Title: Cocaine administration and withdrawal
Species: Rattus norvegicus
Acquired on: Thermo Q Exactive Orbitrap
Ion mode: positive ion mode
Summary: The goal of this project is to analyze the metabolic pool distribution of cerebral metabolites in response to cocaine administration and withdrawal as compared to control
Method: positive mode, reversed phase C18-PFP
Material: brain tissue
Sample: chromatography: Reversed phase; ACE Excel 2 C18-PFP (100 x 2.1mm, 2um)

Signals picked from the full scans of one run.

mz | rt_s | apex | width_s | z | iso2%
647.5 | 340 | 4.1e4 | 5 | - | -
689.7 | 340 | 3.5e4 | 13 | - | -
678.9 | 340 | 3.4e4 | 4 | - | -
631.2 | 340 | 3.3e4 | 2 | - | -
584.0 | 340 | 5.8e4 | 6 | - | -
361.2 | 340 | 5.8e4 | 3 | - | -
664.2 | 340 | 5.2e4 | 2 | - | -
500.8 | 340 | 4.2e4 | 2 | - | -
369.3 | 340 | 3.8e4 | 5 | - | -
413.1 | 340 | 3.5e4 | 3 | - | -
528.5 | 340 | 3.5e4 | 21 | - | -
662.2 | 340 | 3.4e4 | 7 | - | -
621.4 | 340 | 3.2e4 | 14 | - | -
429.4 | 340 | 3.7e4 | 2 | - | -
514.4 | 340 | 3.7e4 | 6 | - | -
470.2 | 341 | 6.9e4 | 2 | - | -
607.7 | 341 | 5.5e4 | 4 | - | -
425.2 | 341 | 3.8e4 | 6 | - | -
471.3 | 341 | 3.6e4 | 7 | - | -
424.3 | 341 | 3.4e4 | 4 | - | -
892.2 | 341 | 3.4e4 | 4 | - | -
597.9 | 341 | 3.3e4 | 5 | - | -
703.2 | 341 | 4.7e4 | 2 | - | -
943.5 | 341 | 4.6e4 | 3 | - | -
659.5 | 341 | 4.1e4 | 4 | - | -
786.4 | 341 | 4.0e4 | 5 | - | -
475.4 | 341 | 3.5e4 | 6 | - | -
515.4 | 341 | 3.4e4 | 7 | - | -
490.5 | 341 | 3.4e4 | 9 | - | -
453.4 | 341 | 3.4e4 | 4 | - | -
339.4 | 342 | 9.5e4 | 2 | - | -
458.2 | 342 | 6.5e4 | 3 | - | -
916.7 | 342 | 6.2e4 | 3 | - | -
732.0 | 342 | 6.2e4 | 1 | - | -
625.3 | 342 | 5.3e4 | 3 | - | -
627.3 | 342 | 4.2e4 | 4 | - | -
103.2 | 342 | 4.2e4 | 24 | - | -
706.5 | 342 | 4.1e4 | 2 | - | -
709.7 | 342 | 4.0e4 | 3 | - | -
973.8 | 342 | 3.9e4 | 3 | - | -
691.0 | 342 | 3.9e4 | 2 | - | -
702.4 | 342 | 3.8e4 | 4 | - | -
681.2 | 342 | 3.7e4 | 4 | - | -
622.6 | 342 | 3.5e4 | 6 | - | -
692.5 | 342 | 3.4e4 | 8 | - | -
615.1 | 342 | 9.1e4 | 3 | - | -
974.8 | 342 | 8.7e4 | 2 | - | -
716.3 | 342 | 8.5e4 | 3 | - | -
281.2 | 342 | 7.9e4 | 2 | - | -
599.4 | 342 | 6.5e4 | 6 | - | -
808.5 | 342 | 6.3e4 | 2 | - | -
303.3 | 342 | 6.2e4 | 2 | - | -
619.4 | 342 | 5.0e4 | 3 | - | -
915.3 | 342 | 4.8e4 | 2 | - | -
389.1 | 342 | 4.6e4 | 6 | - | -
780.5 | 342 | 4.3e4 | 5 | - | -
707.7 | 342 | 4.2e4 | 3 | - | -
663.5 | 342 | 4.0e4 | 4 | - | -
565.6 | 342 | 4.0e4 | 3 | - | -
781.5 | 342 | 3.5e4 | 8 | - | -
560.6 | 342 | 3.5e4 | 6 | - | -
674.9 | 342 | 3.4e4 | 2 | - | -
614.1 | 342 | 1.1e5 | 6 | - | -
337.3 | 342 | 1.0e5 | 3 | - | -
298.2 | 342 | 8.7e4 | 3 | - | -
566.3 | 342 | 7.7e4 | 6 | 1 | -
315.2 | 342 | 5.6e4 | 3 | - | -
724.4 | 342 | 5.3e4 | 6 | - | -
546.3 | 342 | 5.3e4 | 7 | - | -
605.1 | 342 | 5.2e4 | 2 | - | -
524.4 | 342 | 5.2e4 | 2 | - | -
748.6 | 342 | 4.1e4 | 5 | - | -
574.2 | 342 | 3.9e4 | 3 | - | -
561.5 | 342 | 3.8e4 | 4 | 1 | -
623.9 | 342 | 3.5e4 | 6 | - | -
314.3 | 342 | 3.2e4 | 13 | - | -
416.1 | 342 | 3.2e4 | 3 | - | -
548.2 | 343 | 5.0e4 | 3 | - | -
588.6 | 343 | 3.3e4 | 3 | - | -
96.9 | 344 | 1.3e5 | 2 | - | -
198.9 | 344 | 8.7e4 | 7 | - | -
204.3 | 344 | 5.3e4 | 8 | - | -
380.7 | 344 | 1.5e5 | 2 | - | -
721.2 | 344 | 1.3e5 | 2 | 1 | -
361.2 | 344 | 6.8e4 | 4 | - | -
369.5 | 344 | 8.8e4 | 3 | - | -
634.2 | 345 | 9.5e4 | 5 | - | -
308.3 | 345 | 5.4e4 | 4 | - | -
642.0 | 345 | 3.8e4 | 2 | - | -
505.0 | 345 | 3.5e4 | 4 | - | -
607.4 | 345 | 4.7e4 | 8 | - | -
315.1 | 346 | 1.0e5 | 2 | 1 | -
329.3 | 346 | 9.3e4 | 2 | - | -
484.2 | 346 | 6.7e4 | 2 | 1 | -
307.3 | 346 | 6.0e4 | 3 | - | -
305.4 | 346 | 5.7e4 | 2 | - | -
362.2 | 346 | 4.2e4 | 8 | - | -
282.9 | 346 | 8.4e4 | 3 | - | -
288.6 | 346 | 5.7e4 | 4 | - | -
164.9 | 346 | 5.3e4 | 9 | - | -
